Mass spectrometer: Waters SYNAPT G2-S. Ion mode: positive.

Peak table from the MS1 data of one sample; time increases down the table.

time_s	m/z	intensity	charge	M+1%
44	127.087	1.9e3	-	-
44	272.113	1.8e3	-	-
44	112.087	1.8e3	-	-
44	319.161	1.7e3	-	-
44	242.114	1.6e3	-	-
44	413.105	1.5e3	-	-
44	365.143	1.4e3	-	-
44	234.134	1.1e3	-	-
44	406.181	1.1e3	-	-
44	274.092	1.1e3	-	-
44	203.103	1.0e3	-	-
44	184.097	7.1e2	-	-
44	209.093	6.9e2	-	-
44	230.102	6.1e2	-	-
45	364.063	7.2e3	-	-
45	144.066	4.8e3	-	-
45	314.036	2.9e3	-	-
45	408.052	2.7e3	-	-
45	144.113	2.4e3	-	-
45	102.055	2.3e3	-	-
45	353.084	1.8e3	-	-
45	188.092	1.4e3	-	-
45	186.076	1.3e3	-	-
45	182.093	1.2e3	-	-
45	275.070	9.7e2	-	-
45	398.068	9.3e2	-	-
45	288.107	9.2e2	-	-
45	136.039	8.2e2	-	-
45	187.072	8.1e2	-	-
46	367.075	8.2e3	-	-
46	122.060	4.9e3	-	-
46	264.054	3.9e3	-	-
46	179.118	3.6e3	-	-
46	533.220	3.2e3	-	-
46	170.045	3.0e3	-	-
46	196.072	2.9e3	-	-
46	241.130	2.6e3	-	-
46	162.058	2.6e3	-	-
46	124.076	2.6e3	-	-
46	112.039	2.6e3	-	-
46	208.064	2.3e3	-	-
46	246.109	2.0e3	-	-
46	146.081	1.7e3	-	-
46	139.003	1.2e3	-	-
46	241.082	1.0e3	-	-
46	346.113	9.7e2	-	-
46	274.140	7.4e2	-	-
46	359.156	5.7e2	-	-
46	318.081	5.5e2	-	-
46	318.130	4.9e2	-	-
47	230.114	7.1e3	-	-
47	327.011	5.7e3	1	12
47	210.113	4.3e3	-	-
47	127.061	3.0e3	-	-
47	110.035	2.3e3	-	-
47	135.005	2.1e3	-	-
47	148.061	2.0e3	-	-
47	231.145	1.6e3	-	-
47	244.129	1.4e3	-	-
47	242.103	1.3e3	-	-
47	226.118	1.2e3	-	-
47	150.980	1.2e3	-	-
47	162.076	1.1e3	-	-
47	197.006	8.6e2	-	-
47	315.116	7.0e2	-	-
47	300.118	6.0e2	-	-
48	276.090	6.8e3	1	16
48	224.092	4.8e3	-	-
48	517.095	4.5e3	-	-
48	113.071	4.0e3	-	-
48	496.165	3.6e3	-	-
48	115.087	3.4e3	-	-
48	501.120	3.4e3	-	-
48	201.087	3.3e3	-	-
48	312.111	3.2e3	-	-
48	274.103	2.7e3	-	-
48	218.114	2.7e3	-	-
48	316.103	2.5e3	-	-
48	180.102	2.4e3	-	-
48	220.129	2.2e3	-	-
48	246.097	2.0e3	-	-
48	334.114	1.9e3	-	-
48	303.119	9.8e2	-	-
48	232.118	8.3e2	-	-
48	134.060	7.9e2	-	-
48	140.118	7.7e2	-	-
48	224.059	6.9e2	-	-
48	246.042	6.8e2	-	-
48	308.081	5.1e2	-	-
48	228.069	4.0e2	-	-
49	158.129	4.6e3	-	-
49	165.065	4.5e3	-	-
49	430.198	3.6e3	-	-
49	459.090	3.0e3	-	-
49	443.115	2.9e3	-	-
49	227.091	2.8e3	-	-
49	240.134	2.5e3	-	-
49	227.103	2.4e3	-	-
49	370.074	2.1e3	-	-
49	179.081	1.6e3	-	-
49	273.181	1.1e3	-	-
49	209.081	9.6e2	-	-
49	203.048	7.4e2	-	-
49	218.139	5.2e2	-	-
49	141.055	4.7e2	-	-
51	184.108	7.5e3	-	-
51	474.164	7.4e3	-	-
51	261.094	6.5e3	-	-
51	122.025	4.2e3	-	-
51	243.097	4.0e3	-	-
51	205.138	3.1e3	-	-
51	186.022	2.7e3	-	-
51	253.082	2.6e3	-	-
51	472.108	2.4e3	-	-
51	250.038	2.1e3	-	-
51	111.008	2.1e3	-	-
51	273.144	2.1e3	-	-
51	386.987	2.0e3	-	-
51	204.087	2.0e3	-	-
51	313.138	1.9e3	-	-
51	275.161	1.8e3	-	-
51	306.155	1.6e3	-	-
51	140.034	1.6e3	-	-
51	189.123	1.5e3	-	-
51	166.050	1.5e3	-	-
51	210.078	1.3e3	-	-
51	199.021	1.3e3	-	-
51	245.076	1.1e3	-	-
51	303.069	9.1e2	-	-
51	177.055	8.7e2	-	-
51	326.090	6.5e2	-	-
51	214.107	4.9e2	-	-
52	167.071	6.9e3	-	-
52	314.123	6.9e3	-	-
52	180.052	5.5e3	-	-
52	326.124	4.4e3	1	9
52	256.082	4.3e3	-	-
52	399.068	3.6e3	-	-
52	184.060	3.1e3	-	-
52	617.240	3.0e3	-	-
52	217.119	2.9e3	-	-
52	138.092	2.7e3	-	-
52	378.139	2.3e3	-	-
52	227.066	1.8e3	-	-
52	156.103	1.2e3	-	-
52	153.066	8.9e2	-	-
52	253.119	6.8e2	-	-
52	149.060	6.5e2	-	-
52	107.049	5.7e2	-	-
52	264.091	4.3e2	-	-
53	147.044	8.1e3	-	-
53	170.045	4.5e3	-	-
53	124.040	3.4e3	-	-
53	233.113	3.1e3	-	-
53	220.083	2.9e3	-	-
53	194.067	1.2e3	-	-
53	275.124	7.5e2	-	-
53	224.106	6.6e2	-	-
53	272.071	6.0e2	-	-
53	135.044	5.9e2	-	-
54	156.066	8.2e3	-	-
54	215.103	7.3e3	-	-
54	216.033	7.1e3	-	-
54	289.140	5.3e3	-	-
54	264.054	5.1e3	1	11
54	284.024	3.9e3	-	-
54	169.061	3.6e3	-	-
54	200.038	2.6e3	-	-
54	218.048	2.3e3	-	-
54	332.098	2.2e3	-	-
54	143.082	2.2e3	-	-
54	197.092	2.0e3	-	-
54	347.155	1.7e3	-	-
54	229.032	1.6e3	-	-
54	354.079	1.5e3	-	-
54	100.075	1.4e3	-	-
54	212.103	1.3e3	-	-
54	152.107	1.1e3	-	-
54	226.108	1.0e3	-	-
54	761.297	7.4e2	-	-
54	201.037	6.1e2	-	-
54	178.052	5.5e2	-	-
54	349.099	5.4e2	-	-
55	177.102	6.3e3	-	-
55	315.166	4.9e3	-	-
55	338.087	4.5e3	-	-
55	261.145	4.0e3	-	-
55	143.034	3.0e3	-	-
55	398.069	2.2e3	-	-
55	343.161	2.1e3	-	-
55	223.021	2.0e3	-	-
55	185.092	1.9e3	-	-
55	125.023	1.6e3	-	-
55	156.981	1.5e3	-	-
55	195.026	1.3e3	-	-
55	227.140	1.2e3	-	-
55	259.093	9.4e2	-	-
56	229.119	6.7e3	-	-
56	187.108	5.2e3	-	-
56	191.037	4.1e3	-	-
